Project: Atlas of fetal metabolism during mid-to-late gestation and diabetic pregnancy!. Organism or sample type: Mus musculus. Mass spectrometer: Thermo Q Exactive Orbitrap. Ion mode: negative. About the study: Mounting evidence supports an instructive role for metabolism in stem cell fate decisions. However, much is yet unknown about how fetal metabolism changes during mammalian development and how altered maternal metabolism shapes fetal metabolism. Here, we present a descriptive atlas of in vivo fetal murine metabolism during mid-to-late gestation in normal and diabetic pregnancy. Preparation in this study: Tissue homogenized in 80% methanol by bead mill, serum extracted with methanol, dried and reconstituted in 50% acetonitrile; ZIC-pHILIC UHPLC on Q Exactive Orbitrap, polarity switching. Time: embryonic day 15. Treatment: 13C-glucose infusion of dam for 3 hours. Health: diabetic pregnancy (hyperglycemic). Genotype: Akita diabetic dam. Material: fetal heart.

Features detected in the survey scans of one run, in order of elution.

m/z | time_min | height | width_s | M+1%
172.0243 | 10.16 | 1.2e4 | 21 | -
309.0607 | 10.16 | 1.2e4 | 24 | -
236.8733 | 10.16 | 1.1e4 | 14 | -
168.9802 | 10.21 | 1.7e5 | 21 | -
158.9430 | 10.21 | 1.3e5 | 24 | -
172.9570 | 10.21 | 1.1e5 | 21 | -
184.9671 | 10.21 | 6.1e4 | 34 | -
224.9153 | 10.21 | 5.7e4 | 21 | -
311.0495 | 10.21 | 4.5e4 | 14 | -
140.9770 | 10.21 | 4.5e4 | 28 | -
196.9283 | 10.21 | 4.4e4 | 28 | -
188.9385 | 10.21 | 3.7e4 | 24 | -
222.9144 | 10.21 | 2.8e4 | 21 | -
288.0835 | 10.21 | 2.8e4 | 18 | -
258.8914 | 10.21 | 2.6e4 | 21 | -
144.0290 | 10.21 | 2.4e4 | 14 | -
276.8949 | 10.21 | 2.3e4 | 61 | -
176.9412 | 10.21 | 2.3e4 | 21 | -
304.0785 | 10.21 | 2.0e4 | 31 | -
204.9125 | 10.21 | 1.9e4 | 18 | -
236.9211 | 10.21 | 1.8e4 | 14 | -
240.8895 | 10.21 | 1.8e4 | 14 | -
214.9388 | 10.21 | 1.7e4 | 14 | -
200.9425 | 10.21 | 1.3e4 | 24 | -
226.1078 | 10.21 | 1.0e4 | 24 | -
535.0836 | 10.28 | 1.4e5 | 21 | 42
338.0659 | 10.28 | 1.1e5 | 17 | -
194.9051 | 10.28 | 8.7e4 | 44 | -
390.9808 | 10.28 | 3.5e4 | 41 | -
744.0832 | 10.28 | 2.8e4 | 21 | -
140.0705 | 10.28 | 2.0e4 | 212 | -
371.5379 | 10.28 | 2.0e4 | 14 | -
96.9793 | 10.28 | 1.8e4 | 17 | -
236.0230 | 10.34 | 1.8e5 | 17 | -
313.0038 | 10.34 | 1.0e5 | 34 | -
753.0824 | 10.34 | 7.8e4 | 27 | 25
156.0039 | 10.34 | 6.7e4 | 20 | -
671.0773 | 10.34 | 4.6e4 | 20 | -
312.0074 | 10.34 | 3.1e4 | 30 | -
340.9301 | 10.34 | 2.6e4 | 24 | -
356.3868 | 10.34 | 1.7e4 | 14 | -
775.0633 | 10.34 | 1.7e4 | 20 | -
132.0476 | 10.34 | 1.1e4 | 330 | -
171.0191 | 10.34 | 1.1e4 | 17 | -
649.0938 | 10.39 | 1.4e5 | 20 | 29
655.1088 | 10.39 | 1.3e5 | 24 | 22
262.9531 | 10.39 | 1.2e5 | 24 | -
822.2323 | 10.39 | 6.0e4 | 20 | 36
928.2112 | 10.39 | 5.6e4 | 13 | -
829.0789 | 10.39 | 5.2e4 | 14 | -
611.3141 | 10.39 | 4.8e4 | 20 | -
353.0043 | 10.39 | 4.5e4 | 14 | -
641.1080 | 10.39 | 4.1e4 | 13 | -
569.5513 | 10.39 | 3.7e4 | 14 | -
318.0938 | 10.39 | 2.8e4 | 21 | -
679.1059 | 10.39 | 2.7e4 | 13 | 81
254.9815 | 10.39 | 2.7e4 | 20 | -
623.1249 | 10.39 | 2.7e4 | 13 | -
184.9889 | 10.39 | 2.5e4 | 44 | -
93.0164 | 10.39 | 2.4e4 | 499 | -
184.9534 | 10.39 | 2.3e4 | 24 | -
333.0286 | 10.39 | 2.2e4 | 20 | -
112.0140 | 10.39 | 2.1e4 | 17 | -
978.6982 | 10.39 | 1.9e4 | 13 | -
751.0760 | 10.39 | 1.7e4 | 13 | -
205.0347 | 10.39 | 1.7e4 | 38 | -
187.0966 | 10.39 | 1.4e4 | 340 | -
142.0862 | 10.39 | 1.4e4 | 344 | -
137.0264 | 10.39 | 1.4e4 | 218 | -
251.1649 | 10.39 | 1.3e4 | 41 | -
320.0619 | 10.45 | 1.8e5 | 20 | 22
306.0668 | 10.45 | 1.6e5 | 17 | 26
610.1124 | 10.45 | 1.2e5 | 17 | -
588.0741 | 10.45 | 1.0e5 | 20 | 17
917.2198 | 10.45 | 8.2e4 | 13 | 98
667.0639 | 10.45 | 7.9e4 | 20 | -
630.1176 | 10.45 | 7.1e4 | 13 | 51
668.0634 | 10.45 | 5.6e4 | 17 | -
747.0688 | 10.45 | 5.4e4 | 23 | 30
208.9460 | 10.45 | 4.9e4 | 23 | -
966.2076 | 10.45 | 4.7e4 | 13 | 84
70.3484 | 10.45 | 4.3e4 | 17 | -
669.0601 | 10.45 | 4.3e4 | 20 | -
977.1979 | 10.45 | 4.1e4 | 13 | -
682.1123 | 10.45 | 4.1e4 | 20 | 65
144.9444 | 10.45 | 3.8e4 | 17 | -
132.9938 | 10.45 | 3.5e4 | 17 | -
739.0841 | 10.45 | 3.5e4 | 17 | -
275.0882 | 10.45 | 3.5e4 | 17 | -
690.0970 | 10.45 | 3.3e4 | 17 | 48
807.0991 | 10.45 | 3.1e4 | 14 | -
184.9519 | 10.45 | 2.8e4 | 377 | -
152.7873 | 10.45 | 2.7e4 | 13 | -
78.7925 | 10.45 | 2.1e4 | 13 | -
652.1008 | 10.45 | 2.1e4 | 13 | -
731.6003 | 10.45 | 1.9e4 | 13 | -
211.9712 | 10.45 | 1.7e4 | 13 | -
185.0809 | 10.45 | 1.6e4 | 367 | -
728.0929 | 10.45 | 1.5e4 | 13 | -
70.3475 | 10.45 | 1.4e4 | 14 | -
